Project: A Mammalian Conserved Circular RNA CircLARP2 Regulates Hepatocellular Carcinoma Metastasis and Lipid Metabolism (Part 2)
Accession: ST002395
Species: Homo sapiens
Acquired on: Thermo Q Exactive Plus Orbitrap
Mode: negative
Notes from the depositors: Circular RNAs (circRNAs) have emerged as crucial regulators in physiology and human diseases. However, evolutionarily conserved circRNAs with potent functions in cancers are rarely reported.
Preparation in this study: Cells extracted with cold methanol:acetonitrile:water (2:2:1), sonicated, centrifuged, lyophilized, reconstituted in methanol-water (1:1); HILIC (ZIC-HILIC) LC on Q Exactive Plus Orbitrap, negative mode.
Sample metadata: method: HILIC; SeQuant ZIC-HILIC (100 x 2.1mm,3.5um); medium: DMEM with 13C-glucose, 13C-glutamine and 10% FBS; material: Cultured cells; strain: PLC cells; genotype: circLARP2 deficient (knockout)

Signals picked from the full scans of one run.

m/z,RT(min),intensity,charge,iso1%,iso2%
150.983,0.07,1.6e5,-,-,-
150.983,0.11,1.8e5,-,-,-
150.983,0.27,1.5e5,-,-,-
150.983,0.34,1.5e5,-,-,-
150.983,0.48,1.7e5,-,-,-
114.989,0.53,1.5e5,-,-,-
288.936,0.54,2.8e5,1,11,16
148.949,0.54,1.7e5,-,-,-
130.983,0.54,5.0e5,-,-,-
304.908,0.54,4.1e5,1,18,18
174.829,0.54,2.4e5,-,-,-
275.906,0.54,2.1e5,1,18,12
294.880,0.54,1.8e5,1,19,42
168.836,0.55,8.4e5,-,-,-
136.872,0.55,2.3e5,-,-,-
159.979,0.55,1.9e5,-,-,-
388.874,0.55,1.4e5,-,-,-
136.863,0.55,8.3e5,-,-,-
232.764,0.55,3.1e5,-,-,-
443.831,0.55,3.1e5,-,-,-
472.833,0.55,2.3e5,-,-,-
230.766,0.55,2.1e5,-,-,-
248.887,0.55,2.0e5,-,-,-
234.761,0.55,1.8e5,-,-,-
150.983,0.55,1.6e5,-,-,-
198.922,0.55,1.4e5,-,-,-
226.966,0.56,5.7e5,-,-,-
242.943,0.56,5.5e5,-,-,-
362.941,0.56,4.7e5,-,-,-
294.953,0.56,4.0e5,-,-,-
378.918,0.56,3.9e5,-,-,-
310.931,0.56,3.3e5,-,-,-
514.893,0.56,2.7e5,-,-,-
446.906,0.56,2.6e5,-,-,-
402.885,0.56,2.4e5,-,-,-
397.888,0.56,2.1e5,-,-,-
334.911,0.56,1.7e5,-,-,-
192.929,0.56,1.6e5,-,-,-
430.927,0.56,1.4e5,-,-,-
365.888,0.56,6.5e5,-,-,-
734.828,0.56,6.0e5,1,18,19
376.903,0.56,4.7e5,-,-,-
802.815,0.56,3.5e5,-,-,-
392.895,0.56,3.0e5,-,-,-
831.831,0.56,2.9e5,-,-,-
433.875,0.56,2.8e5,-,-,-
371.901,0.56,2.7e5,-,-,-
297.900,0.56,2.4e5,-,-,-
439.888,0.56,2.2e5,-,-,-
870.802,0.56,2.1e5,-,-,-
501.862,0.56,2.1e5,-,-,-
569.850,0.56,2.0e5,-,-,-
254.917,0.56,1.8e5,-,-,-
324.908,0.56,1.6e5,-,-,-
186.929,0.56,1.4e5,-,-,-
714.843,0.57,8.8e5,-,-,-
512.878,0.57,5.2e5,-,-,-
855.833,0.57,5.0e5,-,-,-
753.853,0.57,4.6e5,-,-,-
648.854,0.57,3.9e5,-,-,-
821.840,0.57,3.8e5,-,-,-
957.815,0.57,3.5e5,-,-,-
865.825,0.57,3.5e5,-,-,-
139.897,0.57,3.3e5,-,-,-
899.820,0.57,3.1e5,-,-,-
863.820,0.57,2.8e5,1,58,-
991.809,0.57,2.7e5,-,-,-
933.813,0.57,2.4e5,-,-,-
967.806,0.57,2.4e5,-,-,-
100.905,0.57,1.7e5,-,-,-
546.839,0.57,1.4e5,-,-,-
775.342,0.57,2.9e5,-,-,-
941.799,0.57,2.1e5,-,-,-
986.791,0.58,8.8e5,1,27,-
997.324,0.58,8.1e5,2,95,-
733.360,0.58,7.2e5,2,45,-
945.312,0.58,6.7e5,-,-,-
787.847,0.58,4.2e5,1,53,-
889.826,0.58,3.9e5,-,-,-
716.841,0.58,3.3e5,-,-,-
727.846,0.58,2.6e5,-,-,-
866.791,0.58,2.4e5,-,-,-
719.859,0.58,2.4e5,-,-,-
682.814,0.58,1.9e5,-,-,-
830.828,0.58,1.8e5,-,-,-
782.830,0.58,8.5e5,-,-,-
884.809,0.58,7.4e5,1,34,-
877.323,0.58,6.9e5,-,-,-
843.331,0.58,6.9e5,2,92,-
816.821,0.58,6.7e5,-,-,-
952.796,0.58,6.6e5,-,-,-
911.317,0.58,6.0e5,2,129,-
897.814,0.58,4.5e5,-,-,-
662.831,0.58,3.9e5,-,-,-
416.883,0.58,3.7e5,-,-,-
706.853,0.58,3.5e5,-,-,-
730.818,0.58,3.4e5,-,-,-
798.806,0.58,2.8e5,-,-,-
410.865,0.58,2.5e5,-,-,-
840.783,0.58,2.4e5,-,-,-
